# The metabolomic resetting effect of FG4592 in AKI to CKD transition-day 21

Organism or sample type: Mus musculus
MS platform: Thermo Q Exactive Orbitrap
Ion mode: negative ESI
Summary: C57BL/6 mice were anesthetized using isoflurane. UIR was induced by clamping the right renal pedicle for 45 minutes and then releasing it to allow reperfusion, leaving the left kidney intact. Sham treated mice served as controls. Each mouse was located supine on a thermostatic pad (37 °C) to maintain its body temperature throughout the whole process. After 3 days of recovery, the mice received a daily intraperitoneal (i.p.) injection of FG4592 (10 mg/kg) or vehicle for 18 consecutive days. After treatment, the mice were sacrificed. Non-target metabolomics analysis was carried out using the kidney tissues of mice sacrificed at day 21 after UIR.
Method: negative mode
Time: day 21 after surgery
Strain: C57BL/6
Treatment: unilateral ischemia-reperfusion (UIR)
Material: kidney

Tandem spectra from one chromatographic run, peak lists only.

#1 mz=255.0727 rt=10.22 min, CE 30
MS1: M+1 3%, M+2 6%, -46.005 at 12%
94.9791 999
209.0662 888
237.1507 682
168.8050 581
208.1853 538
140.8293 517

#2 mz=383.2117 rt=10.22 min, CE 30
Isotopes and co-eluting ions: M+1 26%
383.2111 999
303.0702 51
94.9791 39
61.9865 24
146.1868 21
100.0787 21

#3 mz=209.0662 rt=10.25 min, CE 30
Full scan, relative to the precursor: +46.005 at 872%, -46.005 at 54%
209.0663 999
76.9685 421
191.0553 325
94.9791 283
96.9584 198
124.0385 59
163.0611 39

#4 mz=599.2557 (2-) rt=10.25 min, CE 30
590.2499 999
113.0230 900
799.3951 597
590.7515 568
480.2204 565
979.4606 525
961.4501 450
85.0280 384
480.7239 276
980.4628 255

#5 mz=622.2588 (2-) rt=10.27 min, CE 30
590.7516 999
590.2506 924
113.0229 819
1199.5214 619
480.2193 617
1200.5321 374
961.4444 347
979.4545 337
489.2267 279
480.7230 271

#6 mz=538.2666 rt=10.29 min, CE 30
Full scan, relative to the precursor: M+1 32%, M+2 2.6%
274.8821 999
227.1073 947
128.0612 590
54.0025 542
70.0011 504

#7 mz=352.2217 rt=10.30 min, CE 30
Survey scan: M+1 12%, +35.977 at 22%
271.2075 999
61.9868 954
189.1277 454
272.2109 340
315.1966 161
175.1119 153
235.1337 133
190.1309 120
333.2075 118
109.0646 100

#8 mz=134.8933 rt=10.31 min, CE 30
134.8934 999
92.0239 127
99.9244 18
107.0346 11

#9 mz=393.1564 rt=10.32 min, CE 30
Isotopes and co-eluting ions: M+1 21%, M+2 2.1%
273.1127 999
199.0758 978
347.0115 415
61.9866 297
350.9059 261
335.9821 248
383.3516 230
98.0371 221
362.9742 215
118.0314 207

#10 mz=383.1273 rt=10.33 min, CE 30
94.9789 999
214.7988 261
241.2024 251
66.9017 174

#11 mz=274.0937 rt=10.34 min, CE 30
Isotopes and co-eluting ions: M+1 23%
89.0228 999
274.0939 654
116.9273 380
117.9270 186
177.9022 165
232.0827 77
118.9252 47
93.0330 40
115.9189 38
116.0061 32

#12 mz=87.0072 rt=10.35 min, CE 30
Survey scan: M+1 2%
87.0072 999
59.0121 55

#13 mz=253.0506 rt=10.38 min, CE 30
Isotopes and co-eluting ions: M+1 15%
253.0510 999
79.9555 6

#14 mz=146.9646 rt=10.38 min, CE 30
61.9868 999
59.0123 176
120.0652 117
129.0183 62
118.9647 51
75.0068 50
71.0119 46
85.0277 45
57.9738 44
55.0172 41

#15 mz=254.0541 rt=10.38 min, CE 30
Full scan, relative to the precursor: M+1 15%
253.0509 999
254.0542 336
252.9963 6

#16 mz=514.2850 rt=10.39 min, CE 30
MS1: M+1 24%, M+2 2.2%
514.2854 999
226.0369 12
191.8703 11
340.1877 11
52.0488 9

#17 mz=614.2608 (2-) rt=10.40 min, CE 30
1183.5217 999
1184.5220 657
1185.5156 172
92.6728 69
131.5082 47
914.5364 45
350.5753 40
192.1963 40
195.5759 39
179.3969 38

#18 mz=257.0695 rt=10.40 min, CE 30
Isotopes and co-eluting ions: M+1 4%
116.9270 999
239.1658 387
188.8405 345
179.1073 330
83.8665 248
125.0344 242

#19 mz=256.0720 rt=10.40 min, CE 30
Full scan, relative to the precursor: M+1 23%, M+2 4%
116.9270 999
239.1646 763
237.8692 752
55.9354 498

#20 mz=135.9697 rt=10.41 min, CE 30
135.9697 999
93.0330 699
92.0239 578
109.0029 224
93.0441 105
99.9242 104
80.9637 89
92.0489 82
108.0437 56
65.0126 50

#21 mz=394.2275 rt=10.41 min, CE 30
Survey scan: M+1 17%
394.2276 999
61.9864 22
83.0132 13
228.0013 11
206.9594 11
119.9098 10

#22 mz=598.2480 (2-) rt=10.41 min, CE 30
589.2434 999
113.0226 683
1054.4279 316
92.6731 288
241.1358 270
589.7441 230
101.0225 227
959.4225 226
1053.4150 203
200.0370 192

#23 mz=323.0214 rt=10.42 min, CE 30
154.9460 999
92.6721 495
283.4924 170
278.9842 169
74.2530 166
199.6908 158
155.2491 145
212.1290 144
86.7535 139
90.6422 138

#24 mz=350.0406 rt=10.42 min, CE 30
61.9868 999
271.2073 121
189.1276 109
191.0682 56
116.9275 43

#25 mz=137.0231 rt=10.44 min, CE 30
93.0331 999
137.0231 484
109.0029 413
93.0442 197
94.0282 130
99.9241 59
65.9968 59
92.0490 58
108.0200 51
94.0360 45

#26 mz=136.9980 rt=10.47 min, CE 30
93.0331 999
109.0029 380
93.0442 216
94.0282 87
99.9239 61
94.0362 51
92.0489 51
65.9967 44
80.9632 37
108.0200 32

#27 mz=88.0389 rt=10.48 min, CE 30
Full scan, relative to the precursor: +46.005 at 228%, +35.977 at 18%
88.0389 999
59.0123 107
71.0122 90

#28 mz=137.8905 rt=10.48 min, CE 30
93.0332 999
137.8905 983
109.0029 486
94.0281 236
108.0200 89
94.0362 81
65.9967 79
95.0235 75
99.9240 74
111.0074 43

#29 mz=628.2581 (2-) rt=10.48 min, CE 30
1197.4994 999
1198.4994 602
113.0230 595
540.2051 463
1153.5181 308
589.2386 155
497.2256 146
1199.4897 136
699.3043 112
589.7476 102

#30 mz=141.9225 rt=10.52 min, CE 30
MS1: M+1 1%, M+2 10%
99.9243 999
141.9226 122
100.9244 78
109.9326 70

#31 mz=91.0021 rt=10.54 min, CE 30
84.0884 999
67.9648 910
54.0778 898
50.9517 896

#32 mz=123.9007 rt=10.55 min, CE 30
94.0284 999
123.9008 665
96.0442 213
66.0333 178
95.0124 107
80.0490 54
78.0333 54
122.0236 35
94.9790 33
81.0329 32

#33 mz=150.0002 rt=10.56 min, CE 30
106.0033 999
118.8984 244
121.9984 156
97.9870 51
89.0230 50
108.0191 43
71.0120 36
101.0226 35
59.0120 31
134.0219 30

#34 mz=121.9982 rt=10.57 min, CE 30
94.0283 999
95.0123 184
61.9867 156
94.9792 113
65.9968 91
121.9982 70
95.0316 35
66.0332 34

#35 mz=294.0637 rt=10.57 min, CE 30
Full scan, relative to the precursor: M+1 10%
209.0848 999
96.9585 72
61.9868 63
210.0876 41

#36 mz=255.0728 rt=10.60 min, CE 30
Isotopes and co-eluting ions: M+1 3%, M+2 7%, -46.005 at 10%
219.8450 999
94.9791 148
100.0182 84
109.9478 74

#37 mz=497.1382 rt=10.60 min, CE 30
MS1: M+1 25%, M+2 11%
209.0848 999
96.9585 68
210.0894 43

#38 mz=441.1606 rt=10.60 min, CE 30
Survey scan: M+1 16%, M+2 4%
209.0849 999
96.9586 61
210.0881 37

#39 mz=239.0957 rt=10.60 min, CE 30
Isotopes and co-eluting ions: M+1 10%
239.0959 999
96.9586 213
194.9048 72
116.9269 67
142.9230 22
195.9058 17
195.1382 16
78.9281 12
181.0759 12
67.0628 12

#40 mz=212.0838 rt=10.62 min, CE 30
98.9542 999
212.0833 399
98.9625 165
96.9587 74

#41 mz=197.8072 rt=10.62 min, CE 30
197.8075 999
162.8381 869
160.8411 328
181.0054 214
72.0071 59
125.0152 52
151.0599 39
134.8643 18

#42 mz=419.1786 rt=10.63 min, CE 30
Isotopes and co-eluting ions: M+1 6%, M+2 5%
209.0848 999
96.9584 66
210.0882 41

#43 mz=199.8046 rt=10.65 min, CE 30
199.8046 999
162.8382 679
164.8351 520
183.0027 164
156.1017 159
72.0077 73
91.9702 29
148.9530 28
155.1066 26
130.9019 25

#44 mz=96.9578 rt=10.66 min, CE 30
96.9587 999
78.9575 524
68.0126 428
50.0018 82
70.0276 21

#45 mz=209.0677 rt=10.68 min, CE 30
96.9586 999

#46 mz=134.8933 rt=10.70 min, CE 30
134.8934 999
92.0240 105
99.9241 15
107.0347 6

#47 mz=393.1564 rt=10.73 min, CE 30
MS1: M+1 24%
199.0756 999
273.1140 396
61.9866 252
120.9245 87
64.9938 77
105.8514 75
105.1091 74
157.0724 73
347.0126 73
70.0984 62

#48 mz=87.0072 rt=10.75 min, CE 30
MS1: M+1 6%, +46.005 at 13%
87.0072 999
59.0122 93
75.9109 24

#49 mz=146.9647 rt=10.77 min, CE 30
61.9868 999
59.0123 112
120.0654 76
129.0181 48
55.0173 40
57.9741 39
85.0275 30
75.0069 30
118.9645 29
71.0119 27

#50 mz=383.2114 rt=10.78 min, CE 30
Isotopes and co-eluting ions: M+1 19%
383.2116 999
94.9792 84
365.2025 14
379.9201 8
61.9868 8

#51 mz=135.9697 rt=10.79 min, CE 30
135.9698 999
93.0330 712
92.0239 621
109.0029 296
93.0439 122
99.9244 100
92.0488 98
80.9634 85
108.0438 79
65.0127 53

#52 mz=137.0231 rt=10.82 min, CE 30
93.0331 999
137.0231 438
109.0030 407
93.0442 186
94.0281 115
65.9970 70
99.9242 67
94.0363 44
92.0490 37
66.0332 37

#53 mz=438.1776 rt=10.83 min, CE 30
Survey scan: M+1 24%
61.9868 999

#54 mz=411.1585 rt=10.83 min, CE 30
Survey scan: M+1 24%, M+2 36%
61.9865 999
146.9375 201
206.1940 193
52.0805 166

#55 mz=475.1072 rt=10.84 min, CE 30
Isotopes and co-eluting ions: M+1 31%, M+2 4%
115.9193 999
155.9510 333
116.9268 60
116.9190 57
99.9241 22
100.9320 22

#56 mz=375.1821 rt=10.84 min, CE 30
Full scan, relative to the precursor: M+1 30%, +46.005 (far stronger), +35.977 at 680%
227.1076 999
228.1107 91
301.1441 83

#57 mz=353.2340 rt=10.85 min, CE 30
353.2361 999
94.9791 377
127.0750 347
209.1182 149
183.1022 105
191.1070 97
61.9867 95
85.0278 91
167.1062 84
109.0645 77

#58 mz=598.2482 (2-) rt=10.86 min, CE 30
113.0230 999
540.2060 549
85.0279 374
861.3618 308
699.3057 305
431.1648 270
959.4337 259
101.0229 239
589.2427 236
540.7097 209

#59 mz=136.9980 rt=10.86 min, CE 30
93.0330 999
109.0029 409
93.0441 156
94.0281 99
99.9242 62
65.9967 50
80.9634 46
92.0488 41
108.0200 35

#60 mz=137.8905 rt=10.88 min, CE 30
137.8905 999
93.0331 647
109.0029 351
94.0283 133
93.0443 113
94.0363 79
99.9241 74
95.0232 56
65.9968 53
111.0073 46

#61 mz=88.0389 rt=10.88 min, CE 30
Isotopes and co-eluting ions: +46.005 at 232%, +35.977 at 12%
88.0389 999
59.0124 99
71.0122 85
72.9912 11

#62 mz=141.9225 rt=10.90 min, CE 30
99.9244 999
141.9227 112
100.9245 77
109.9326 69

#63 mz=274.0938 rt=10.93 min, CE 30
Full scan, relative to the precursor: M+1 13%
89.0229 999
274.0939 717
116.9273 318
117.9270 187
177.9027 73
232.0829 57
202.0720 52
142.0494 44
206.8979 44
71.0123 41

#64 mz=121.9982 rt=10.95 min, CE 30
94.0284 999
95.0124 184
94.9791 121
61.9868 120
65.9968 84
66.0332 60
95.0236 25
95.0319 25
121.9989 23

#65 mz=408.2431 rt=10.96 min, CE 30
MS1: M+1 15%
408.2437 999
61.9866 29
366.3556 10
283.0000 8

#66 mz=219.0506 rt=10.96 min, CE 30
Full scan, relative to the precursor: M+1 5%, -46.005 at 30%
88.0389 999
146.0810 610
172.9574 163
154.9462 137
201.8491 108
172.8836 88
115.9193 84
74.0093 61

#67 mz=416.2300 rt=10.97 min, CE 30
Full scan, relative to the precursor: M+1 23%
61.9868 999

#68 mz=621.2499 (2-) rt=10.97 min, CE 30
113.0229 999
540.2039 743
861.3571 438
1197.4998 409
589.2423 401
540.7080 371
699.3123 345
977.4470 314
589.7379 241
959.4365 167

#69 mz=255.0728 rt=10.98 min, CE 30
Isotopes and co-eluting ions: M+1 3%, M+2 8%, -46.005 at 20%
219.8456 999
209.0670 955
94.9789 373
122.9394 219

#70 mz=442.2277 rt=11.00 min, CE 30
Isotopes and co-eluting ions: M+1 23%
442.2279 999
61.9865 74
96.9582 28
274.1115 18
116.9270 17
79.9558 13
305.9099 13
150.1796 12
248.1222 11

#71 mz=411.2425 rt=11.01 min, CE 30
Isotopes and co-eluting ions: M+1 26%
411.2435 999
61.9864 109
94.9790 32
71.9197 21
56.9771 18
255.8491 17

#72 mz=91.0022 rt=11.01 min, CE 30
56.9445 999
57.0808 872

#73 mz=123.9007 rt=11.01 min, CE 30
94.0284 999
123.9008 652
96.0442 165
66.0334 158
95.0124 98
80.0489 86
122.0235 65
94.9789 63
95.0318 54
81.0329 32

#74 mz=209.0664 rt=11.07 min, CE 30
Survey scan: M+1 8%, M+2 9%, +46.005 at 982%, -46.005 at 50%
209.0673 999
76.9686 473
191.0560 400
165.1275 327
94.9792 257
96.9585 199
179.0201 39
192.0585 38
124.0399 35
92.9005 27

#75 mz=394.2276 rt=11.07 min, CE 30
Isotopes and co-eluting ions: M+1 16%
394.2276 999
61.9865 37
124.0057 31
372.1498 9
248.7209 8
151.9778 8
250.2706 7

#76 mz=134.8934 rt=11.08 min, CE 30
134.8935 999
92.0240 82
99.9246 13
107.0349 7

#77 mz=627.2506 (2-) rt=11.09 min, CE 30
1195.4908 999
1196.4937 599
833.3307 330
113.0232 290
263.1295 282
931.3513 281
932.3483 168
1197.4832 165
141.0913 119
755.2810 62

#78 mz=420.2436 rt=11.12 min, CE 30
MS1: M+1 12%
420.2436 999
61.9868 17
408.8305 16
369.8504 14
124.0058 14
266.2334 11
192.0469 11

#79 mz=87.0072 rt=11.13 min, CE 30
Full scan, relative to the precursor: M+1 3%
87.0073 999
59.0121 46
64.0170 24
52.9295 21

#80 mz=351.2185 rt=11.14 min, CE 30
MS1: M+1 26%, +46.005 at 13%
71.0123 999
61.9868 287
191.0681 102
116.9269 83
207.1022 39

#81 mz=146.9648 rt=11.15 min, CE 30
61.9868 999
59.0123 126
120.0654 95
57.9742 75
129.0177 37
118.0282 37
55.0171 34
85.0276 32
57.0327 32
75.0070 28

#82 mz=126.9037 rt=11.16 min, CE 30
126.9038 999
82.0282 87
98.0232 75
83.0487 53
84.0438 26
53.0018 26
85.0278 23
65.9970 19
85.0024 14
55.0173 12

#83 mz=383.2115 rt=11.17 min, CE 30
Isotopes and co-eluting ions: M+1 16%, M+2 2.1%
383.2119 999
94.9795 72
61.9865 15
104.9741 10
158.0248 8

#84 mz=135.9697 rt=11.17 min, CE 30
135.9698 999
93.0331 637
92.0239 423
109.0030 272
99.9244 112
93.0441 102
80.9637 90
92.0489 83
65.0128 27
65.9969 25

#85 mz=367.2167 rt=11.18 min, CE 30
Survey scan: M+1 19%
367.2167 999
94.9790 78
61.9865 58
124.0066 16
116.9268 16

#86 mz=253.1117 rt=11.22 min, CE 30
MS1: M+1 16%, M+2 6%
253.1119 999
96.9586 159
122.9747 5

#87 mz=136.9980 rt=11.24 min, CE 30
93.0331 999
109.0030 446
93.0443 185
94.0284 85
99.9244 75
65.9968 55
80.9634 42
94.0362 41
92.0489 40

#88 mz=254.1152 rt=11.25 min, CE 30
254.1152 999
96.9586 771
122.9740 72
209.0664 33
94.9791 31
79.9556 27

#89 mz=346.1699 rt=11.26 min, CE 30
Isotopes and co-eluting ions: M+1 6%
124.0061 999
346.1706 140

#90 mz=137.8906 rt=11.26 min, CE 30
137.8906 999
93.0331 735
109.0029 468
94.0283 171
93.0440 121
94.0363 81
99.9242 78
95.0235 69
65.9969 68
123.0312 30

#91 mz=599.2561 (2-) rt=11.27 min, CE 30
113.0231 999
540.2064 535
85.0280 389
699.3072 349
101.0231 306
540.7084 282
861.3513 281
961.4545 277
590.2478 223
979.4542 201

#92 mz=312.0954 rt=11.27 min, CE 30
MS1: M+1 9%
134.0461 999
253.1122 228
103.0384 54
89.0325 45
158.1583 43
139.9801 39
96.8674 37
51.0074 36

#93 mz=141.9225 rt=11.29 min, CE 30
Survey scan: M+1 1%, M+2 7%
99.9244 999
141.9226 130
109.9326 84
100.9245 80

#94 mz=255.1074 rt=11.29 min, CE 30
255.1074 999
96.9585 208
98.9542 132
209.0669 125
94.9792 104
219.8452 37
199.9477 33
113.9139 30
76.1025 29
58.0588 25

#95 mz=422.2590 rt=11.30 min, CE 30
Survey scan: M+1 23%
422.2594 999
61.9869 170
193.9880 8
124.0052 7

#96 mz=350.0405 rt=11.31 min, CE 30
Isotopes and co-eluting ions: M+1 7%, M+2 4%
61.9868 999
88.0387 28
191.0682 26
116.9270 24
148.0060 22

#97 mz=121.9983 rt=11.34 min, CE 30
94.0284 999
95.0124 196
61.9868 126
94.9789 112
65.9968 92
121.9984 86
66.0334 63
95.0318 30
95.0234 28

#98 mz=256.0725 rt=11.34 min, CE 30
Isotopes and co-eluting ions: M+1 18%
98.9546 999
116.9276 338
219.8459 226
96.9587 70
246.8127 58
142.0503 48
230.0570 48
59.9966 39

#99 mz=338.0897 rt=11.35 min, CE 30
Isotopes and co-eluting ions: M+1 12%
253.1119 999
61.9868 86
254.1149 59
96.9584 40

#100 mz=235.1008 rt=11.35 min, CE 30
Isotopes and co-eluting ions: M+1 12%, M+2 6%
235.1010 999
96.9586 398
61.9866 75
